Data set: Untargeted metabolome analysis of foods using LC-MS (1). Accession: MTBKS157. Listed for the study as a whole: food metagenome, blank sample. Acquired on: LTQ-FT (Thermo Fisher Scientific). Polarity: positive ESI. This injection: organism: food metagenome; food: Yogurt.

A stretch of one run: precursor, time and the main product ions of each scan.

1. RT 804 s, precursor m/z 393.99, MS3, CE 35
strong (>30%): 347.9730 202.0024 304.0557 330.0484
medium (5-30%): 285.9995 332.0092 259.7891 375.9956 241.7737
weak (<5%): 314.0554 243.8988 232.0595 303.4552 219.8784

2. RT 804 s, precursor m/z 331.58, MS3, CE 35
strong (>30%): 322.7640
medium (5-30%): 267.9790

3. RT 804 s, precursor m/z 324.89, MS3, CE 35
strong (>30%): 162.8047

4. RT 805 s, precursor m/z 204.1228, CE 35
strong (>30%): 144.9400 84.8738
medium (5-30%): 144.1833
weak (<5%): 59.9395

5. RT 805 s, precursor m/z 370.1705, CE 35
strong (>30%): 117.9337 361.2332 252.8581
medium (5-30%): 352.2545 162.8603 279.9543 347.3310 270.9814 144.9313 262.0762 306.3818 254.7133
weak (<5%): 337.0839 324.9314

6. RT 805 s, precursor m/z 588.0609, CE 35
strong (>30%): 397.0728 337.0087 276.9719
medium (5-30%): 571.1981 427.0474 331.0359 336.4073 544.0193 529.1838 378.9894 417.2404 545.0488
weak (<5%): 348.9978 553.0954

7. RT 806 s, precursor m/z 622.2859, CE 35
strong (>30%): 605.3943 604.3226 475.4104
medium (5-30%): 493.9514 457.2115 587.3774 279.2172 427.3886 327.3152 440.2365 346.7163 243.2312 458.3135 560.4764

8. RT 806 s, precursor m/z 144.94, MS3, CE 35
strong (>30%): 84.8785

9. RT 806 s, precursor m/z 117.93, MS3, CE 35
strong (>30%): 71.9755

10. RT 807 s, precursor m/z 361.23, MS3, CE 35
strong (>30%): 303.6487

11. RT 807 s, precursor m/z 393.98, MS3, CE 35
strong (>30%): 347.9880 303.9865 201.9883 329.9944
medium (5-30%): 285.8852 331.9885 376.0227 321.5833 259.9428 219.8488 231.9471 213.7567 357.6955
weak (<5%): 241.8173

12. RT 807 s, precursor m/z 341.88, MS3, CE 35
strong (>30%): 333.5338 290.1590 319.7352
medium (5-30%): 290.8002 269.0933 332.3354 311.1538 306.1100 324.8584 260.1969 334.1960
weak (<5%): 322.0554 101.3272 146.4590

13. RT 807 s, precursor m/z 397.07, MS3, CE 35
strong (>30%): 336.9092 330.9940 277.0726
medium (5-30%): 349.1278 318.9695 388.2283 379.0279 366.7884
weak (<5%): 339.0853 306.1833 317.7664

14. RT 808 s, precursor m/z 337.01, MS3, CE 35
strong (>30%): 277.0434
weak (<5%): 175.4709

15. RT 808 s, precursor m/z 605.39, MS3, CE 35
strong (>30%): 587.2971 410.4269 382.3273
medium (5-30%): 392.4742 561.2973 440.4921 365.3777 366.1316 364.4145 395.3585 511.4428 226.0674 386.2433 472.9869

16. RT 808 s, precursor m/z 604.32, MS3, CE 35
strong (>30%): 587.2999 476.2261 595.3959 410.5074 543.4595 341.5123 569.1437 311.7377 458.3091 329.1176 382.0653 586.5125 415.1541 500.1953

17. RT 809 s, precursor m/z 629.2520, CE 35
strong (>30%): 612.2907 611.3278 483.1858
medium (5-30%): 484.2556 594.1672 369.1323 372.1965 501.2955 261.1914 354.1272 389.2191 595.3154 455.2014
weak (<5%): 371.3232

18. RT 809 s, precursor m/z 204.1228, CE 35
strong (>30%): 144.8650 84.8525
weak (<5%): 59.9726

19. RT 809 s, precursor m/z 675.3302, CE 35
strong (>30%): 658.4379 528.3301 546.4638
medium (5-30%): 657.6335 511.3272 529.3819 399.3160 500.4115 640.4886 382.3746
weak (<5%): 286.3258 659.3500 269.1659 483.3331

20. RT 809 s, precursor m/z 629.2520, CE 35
strong (>30%): 612.2672 611.3332 613.3058
medium (5-30%): 484.1948 483.2060 594.1740 369.1866 595.2478 372.2820 485.2015 261.1472 389.2174
weak (<5%): 455.2496 501.4227

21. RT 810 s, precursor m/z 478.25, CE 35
strong (>30%): 460.2501 359.1146
medium (5-30%): 288.1399
weak (<5%): 270.0559 442.2313 290.1995 341.2167 331.2013 272.2682 313.9345

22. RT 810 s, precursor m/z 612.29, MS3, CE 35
strong (>30%): 594.2899 484.2584 369.2319 372.1526 354.2558
medium (5-30%): 595.3122 355.3333 483.2205 577.2508 338.1995 226.0739 465.2133 455.2064 576.2612

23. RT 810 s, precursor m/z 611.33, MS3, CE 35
strong (>30%): 594.3297
medium (5-30%): 483.1972 593.6622 465.2547 354.0295 369.2307 576.1531 225.1102 466.1968 371.3277 337.1952 577.1328
weak (<5%): 368.2149 243.1244

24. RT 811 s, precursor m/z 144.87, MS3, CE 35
strong (>30%): 84.9158

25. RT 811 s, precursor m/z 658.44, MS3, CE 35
strong (>30%): 511.3040 529.3495
medium (5-30%): 269.1945 382.2456 640.4927 483.4927 241.1743
weak (<5%): 512.2974 641.4108 612.3954 494.2611 365.3191 354.2234 252.1461

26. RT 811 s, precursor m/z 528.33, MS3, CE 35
strong (>30%): 399.3868 371.2695 500.3735
medium (5-30%): 511.4291 286.2566 510.4992 381.2236 382.3651 269.1356 241.3473
weak (<5%): 483.3547 355.5669 303.1651 486.4395

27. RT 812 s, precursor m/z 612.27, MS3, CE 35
strong (>30%): 594.2273 484.2751 369.2422 595.2783 354.2075
medium (5-30%): 372.2010 355.2354 483.3000 466.1561 337.2791 577.3467 576.2952 465.1937
weak (<5%): 370.2279

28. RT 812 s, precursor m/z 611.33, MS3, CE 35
strong (>30%): 594.3165 483.1937
medium (5-30%): 593.4899 465.2113 354.2938 225.0366 369.2869 368.2973 466.1140 577.2308
weak (<5%): 595.4384 337.2161 371.3433 500.2657

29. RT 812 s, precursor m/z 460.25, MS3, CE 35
strong (>30%): 272.1420 442.2259 173.0741 341.1236 359.1707
medium (5-30%): 270.0218 288.0938 424.3370 398.2702 313.2805 381.1629 314.2690 323.3537 331.1703

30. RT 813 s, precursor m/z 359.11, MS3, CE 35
strong (>30%): 341.1586 288.0643
medium (5-30%): 331.0151 322.9958 270.2060 315.2087 313.4564 314.2744
weak (<5%): 201.2108 254.2731 298.3902 272.1771 328.8995 242.2485

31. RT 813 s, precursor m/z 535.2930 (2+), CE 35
strong (>30%): 691.3770 526.6390 379.3011
medium (5-30%): 692.4417 822.5108 923.6218 361.3663 828.4478 517.8129 673.4719 694.3982 380.3171 462.5419 924.6647

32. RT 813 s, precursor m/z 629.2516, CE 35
strong (>30%): 612.3526 611.3575 483.2134 484.1779 594.2817
medium (5-30%): 369.1901 372.2698 261.1685 455.1215 501.3109 354.1712 389.2338
weak (<5%): 595.2550 500.5985

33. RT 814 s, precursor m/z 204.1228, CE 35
strong (>30%): 144.8667
medium (5-30%): 60.0009
weak (<5%): 185.9606 195.0036

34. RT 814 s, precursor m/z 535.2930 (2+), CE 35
strong (>30%): 691.4196 526.6750 379.3586 692.4354
medium (5-30%): 923.6230 822.5957 361.3682 517.8347 380.3782 828.4975 694.4834 823.6257 623.4520 462.5076

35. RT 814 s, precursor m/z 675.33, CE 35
strong (>30%): 658.4514 528.4357 546.4274
medium (5-30%): 657.5249 511.4253 399.3151 529.4224 560.8181 500.3103 269.1451 640.5179 483.3708 458.3398 659.4789

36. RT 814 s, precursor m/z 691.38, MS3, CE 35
strong (>30%): 673.4428 527.4015 444.0421 545.4694
medium (5-30%): 429.3334 528.3533 316.2666 674.5284 656.0917 357.6840 333.2857 656.7346 426.4391 434.4495

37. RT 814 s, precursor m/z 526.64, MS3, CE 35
strong (>30%): 517.6711 379.3710 518.6109
medium (5-30%): 462.4678 509.4861 362.3994 495.4778 458.3311 512.9771 508.8052 358.1992 430.5590
weak (<5%): 361.6575 388.9903

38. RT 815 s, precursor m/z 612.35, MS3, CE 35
strong (>30%): 484.1846 594.2806 372.2930 369.2416
medium (5-30%): 355.2085 354.2096 595.3558 244.2543 466.2870
weak (<5%): 577.4250 241.0619 338.0654 310.1370 257.9456

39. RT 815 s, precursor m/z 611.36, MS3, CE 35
strong (>30%): 594.2957
medium (5-30%): 576.2305 465.2722 369.1678 483.2103 354.0345 593.4606 466.1672 577.2773 225.1066 368.2809 500.1218 243.2082 371.3015

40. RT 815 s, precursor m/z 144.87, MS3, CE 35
strong (>30%): 84.8222

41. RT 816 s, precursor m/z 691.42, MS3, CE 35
strong (>30%): 673.4489 527.2784 444.3026 545.3665
medium (5-30%): 674.3906 429.2420 457.2225 426.2291 656.4451 528.2421 447.2046 358.2310 316.1928 311.2083

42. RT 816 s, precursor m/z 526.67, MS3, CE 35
strong (>30%): 517.8923 379.3422
medium (5-30%): 518.5178 509.8909 509.0597 361.4287 358.1732 453.9620 500.3559 405.8688 486.1915 444.5845
weak (<5%): 340.1990 241.8235

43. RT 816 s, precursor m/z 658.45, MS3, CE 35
strong (>30%): 511.4313 529.3662 269.1140
medium (5-30%): 382.3157 241.1326 483.3290 640.5377 567.9871 400.2829
weak (<5%): 494.3262 277.2866 466.3767 530.3552 354.2779

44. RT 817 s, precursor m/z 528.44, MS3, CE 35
strong (>30%): 399.4019 371.2480 511.4791
medium (5-30%): 469.3020 241.1850 500.3878 382.4317 286.2178 269.0719 381.5491 357.0688 156.9297
weak (<5%): 135.8572 510.3794

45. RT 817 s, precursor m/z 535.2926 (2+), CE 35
strong (>30%): 691.4079 379.3059 527.1010 526.3721
medium (5-30%): 692.5167 923.5478 822.5112 518.0417 361.4204 828.3991 694.4754 462.5240 673.3940 823.6037

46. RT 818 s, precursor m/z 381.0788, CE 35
strong (>30%): 349.1961 363.2061 372.0615 358.4389 364.8162 301.2313 261.1641
medium (5-30%): 350.1801 374.9815 337.2069 189.0235 314.9330 335.2495 243.1126

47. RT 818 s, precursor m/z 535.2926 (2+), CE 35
strong (>30%): 691.4111 526.6010 379.2562 692.4244
medium (5-30%): 923.5972 822.5042 361.3840 380.3448 527.4796 623.5533 518.4809 693.4127 828.5727 924.6292

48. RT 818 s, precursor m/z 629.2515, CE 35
strong (>30%): 612.3606 611.4000 483.2302
medium (5-30%): 594.2468 484.2972 369.2987 372.1457 501.1618 354.3264 389.3045 595.2584 455.2414
weak (<5%): 466.3973 261.2101

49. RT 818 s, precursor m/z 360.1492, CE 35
strong (>30%): 342.9072
medium (5-30%): 325.0582 310.8777 342.2367 350.6536 344.8237 185.8952 303.2082 351.2634 180.8732
weak (<5%): 272.7493 324.0794 322.1594 328.1979

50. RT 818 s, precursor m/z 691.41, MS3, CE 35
strong (>30%): 673.3371 527.3365 545.3939 444.3022
medium (5-30%): 674.5219 429.1534 510.3398 426.2274 501.4808 528.4299 358.2175 500.2964 248.1228 509.4380

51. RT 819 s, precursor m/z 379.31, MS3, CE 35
strong (>30%): 361.2869
medium (5-30%): 362.3156 351.4081 221.1487 224.2361 251.1379 231.2405 343.4075 205.2023
weak (<5%): 242.2108 279.2727 248.2499 344.1698 225.0775

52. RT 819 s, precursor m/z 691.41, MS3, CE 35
strong (>30%): 673.4354 527.3725 444.2710 545.2742
medium (5-30%): 674.5337 656.2881 655.1984 528.1886 429.1673 357.5812 266.1395 376.1728 456.9943 244.8375

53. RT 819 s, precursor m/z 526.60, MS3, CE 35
strong (>30%): 517.9576 379.3416
medium (5-30%): 509.3360 468.9744 462.3079 380.4364 444.4001 221.3284 412.0051
weak (<5%): 495.8977 453.7616 496.5126 439.2202 351.6241

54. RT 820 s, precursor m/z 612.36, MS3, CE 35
strong (>30%): 484.2529 594.2822 369.1942 372.1733 354.1202 355.1699
medium (5-30%): 595.3199 577.3307 466.5585 337.2827 244.0016 351.3099 338.2008
weak (<5%): 336.3827

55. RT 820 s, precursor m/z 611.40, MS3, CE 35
strong (>30%): 594.4330 465.2637
medium (5-30%): 483.2966 593.1035 354.1500 225.1337 369.0203 577.2284
weak (<5%): 337.2538 368.2775 466.2787 499.7792 559.2175 372.2826

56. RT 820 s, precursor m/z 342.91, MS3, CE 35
strong (>30%): 324.9238 229.3823

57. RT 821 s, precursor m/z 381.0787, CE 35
strong (>30%): 363.1502 321.2462
medium (5-30%): 376.3720 213.0455 234.9717 345.2691 291.1700 308.2118 325.2945 339.2621 219.1848
weak (<5%): 337.7913 264.1894

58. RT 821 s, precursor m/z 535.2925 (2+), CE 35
strong (>30%): 691.4327 526.6063 379.3471
medium (5-30%): 692.5530 822.5352 923.5842 518.0079 828.5198 361.3362 248.1213 694.5302 623.5572 462.2386 380.4011

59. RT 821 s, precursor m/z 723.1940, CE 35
strong (>30%): 381.1032 650.7369 626.5041
medium (5-30%): 622.8008 704.5283 548.9182 577.1993 551.8338 530.1462 575.2751 464.4917 444.4810 572.0688 623.8657

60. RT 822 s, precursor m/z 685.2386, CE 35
strong (>30%): 667.0328 513.2290 324.8004 504.8713 514.0262 343.0609 663.4864 648.9839 486.9730
medium (5-30%): 492.9561 561.7900 613.4114 656.4778 532.9304

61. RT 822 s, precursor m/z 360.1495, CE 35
strong (>30%): 342.9064
medium (5-30%): 324.8877 342.1808 310.8492 351.3450 306.9428
weak (<5%): 163.1206 288.2379 329.0316 270.9282 350.3483 294.1174 315.7313 185.8905

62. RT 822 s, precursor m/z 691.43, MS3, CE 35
strong (>30%): 673.4752 527.3635 545.3521 444.3656 656.5324
medium (5-30%): 674.3464 359.3771 429.4032 217.1638 447.1833 655.2587 426.5408 594.5329 510.0963

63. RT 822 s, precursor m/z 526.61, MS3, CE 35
strong (>30%): 517.8563 379.3461
medium (5-30%): 509.5510 508.8537 518.5359 361.3731 405.8362 462.2885 513.0851 242.1815 430.3565 471.0084 230.9045 362.5054

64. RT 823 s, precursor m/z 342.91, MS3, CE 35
strong (>30%): 325.0616 145.9599 152.0041 216.2588 315.0059 199.3150

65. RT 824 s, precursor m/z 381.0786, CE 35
strong (>30%): 369.3704 202.8950 325.7083 175.1111 186.8949 363.1168 375.0348
medium (5-30%): 186.0556 235.1295 264.0413 246.2222 291.0901 272.9673

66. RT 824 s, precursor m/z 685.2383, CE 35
strong (>30%): 666.8303 342.7859 649.0194 513.7982 634.9249 486.8623
medium (5-30%): 586.8039 324.7394 587.7488 641.0854 519.0487 588.6871 618.1860 635.9047

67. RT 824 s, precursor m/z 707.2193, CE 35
strong (>30%): 365.1285
weak (<5%): 535.1786 560.2018 693.6292

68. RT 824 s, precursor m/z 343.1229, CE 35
strong (>30%): 324.9248 327.2120
medium (5-30%): 202.9662 175.0814 271.1444 333.8354 337.2486 103.9733 306.8339
weak (<5%): 162.9007 335.0042 275.8858 325.8519 310.9588

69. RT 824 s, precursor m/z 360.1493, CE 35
strong (>30%): 342.9695 324.9483
medium (5-30%): 342.3366 306.6885 310.8679
weak (<5%): 162.9195 186.0093 351.0162 350.3378 288.7222 348.0203 276.2909 331.2184 243.2786

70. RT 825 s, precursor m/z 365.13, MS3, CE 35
strong (>30%): 305.1499
medium (5-30%): 347.2121 275.0026 203.1052
weak (<5%): 266.5906 245.0711 185.0606

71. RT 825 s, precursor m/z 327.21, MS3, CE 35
strong (>30%): 315.4730 309.4708 300.4005
medium (5-30%): 321.4558 217.8819 305.2406 268.2250 128.9666 195.3769
weak (<5%): 146.7411 310.6752

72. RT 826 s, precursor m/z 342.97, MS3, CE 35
strong (>30%): 325.1437 162.7487 306.7260 245.1066

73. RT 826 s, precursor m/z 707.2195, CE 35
strong (>30%): 365.1350
weak (<5%): 557.0431

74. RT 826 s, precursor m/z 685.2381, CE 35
strong (>30%): 667.0614 343.0767 598.0244 492.7879 291.0458
medium (5-30%): 534.0043 663.9981 514.5646 513.8608 647.4572 504.3162 505.1428 587.3170 486.8630

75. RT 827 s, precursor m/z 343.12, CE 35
strong (>30%): 325.0513 327.0271
medium (5-30%): 337.3766 324.3856 331.3251 162.9218 202.9728 175.0971 180.8344 332.2195 334.3817
weak (<5%): 175.9766 306.7486 325.8570

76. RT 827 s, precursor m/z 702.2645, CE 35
strong (>30%): 656.5749 412.1860 547.8856 614.3759 468.2838 302.1811 458.1036 653.1512
medium (5-30%): 629.9761 378.0626 329.6673 554.8647 582.1221 611.9406

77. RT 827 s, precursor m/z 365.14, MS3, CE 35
strong (>30%): 305.2402 347.1645
medium (5-30%): 203.2043 335.3116 185.1017
weak (<5%): 245.0456 275.1627

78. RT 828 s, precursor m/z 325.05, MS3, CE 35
strong (>30%): 162.5692 311.1330 271.0503

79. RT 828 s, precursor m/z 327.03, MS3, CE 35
strong (>30%): 315.5154 268.1696 146.9983
medium (5-30%): 244.0071 294.4050 129.0902 295.2271 300.5223 240.3087 231.4473 281.4121

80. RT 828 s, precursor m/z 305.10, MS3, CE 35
strong (>30%): 245.0613
medium (5-30%): 287.2372 275.1730
weak (<5%): 184.9767 142.8491 107.0266

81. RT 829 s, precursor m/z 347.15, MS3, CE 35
strong (>30%): 184.9745 203.0334 317.1810
medium (5-30%): 329.1573 319.0080 257.0559 287.3431 283.0495
weak (<5%): 269.1840

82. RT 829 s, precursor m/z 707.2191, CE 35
strong (>30%): 365.1736
weak (<5%): 599.0016 566.4826 688.5977 607.5009 305.2111 697.7409

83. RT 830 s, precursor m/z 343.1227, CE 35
strong (>30%): 327.0802 324.8372
medium (5-30%): 203.0788 327.7156 162.8011 335.3264 175.0738 104.0145
weak (<5%): 322.3856 316.1745 337.3725 129.9928 325.9853 330.9875

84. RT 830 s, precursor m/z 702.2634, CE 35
strong (>30%): 666.3016 685.1531 588.1977 693.3078 596.4278 683.8865 604.0925 582.2337 555.3521
medium (5-30%): 640.1190 598.3935 370.0991 579.8839 654.1672

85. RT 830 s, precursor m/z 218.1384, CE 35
strong (>30%): 158.9476 84.8637
weak (<5%): 144.0409

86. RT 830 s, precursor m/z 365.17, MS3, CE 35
strong (>30%): 305.1834 347.2119
medium (5-30%): 203.1149 317.2294
weak (<5%): 185.0449 335.4263

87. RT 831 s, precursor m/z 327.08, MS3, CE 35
strong (>30%): 300.2218 315.7082 267.9637
medium (5-30%): 169.8559 261.1460 129.1713 253.3193 217.7680

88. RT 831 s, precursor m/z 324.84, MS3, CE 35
strong (>30%): 315.2609

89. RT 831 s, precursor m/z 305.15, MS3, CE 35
strong (>30%): 245.1328
medium (5-30%): 184.9336 275.1582 287.0071
weak (<5%): 203.1897

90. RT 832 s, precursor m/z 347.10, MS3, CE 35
strong (>30%): 329.3714 184.9404 202.9320
medium (5-30%): 256.7006 254.9013 317.3033 327.8829

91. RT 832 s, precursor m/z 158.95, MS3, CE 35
strong (>30%): 84.9348
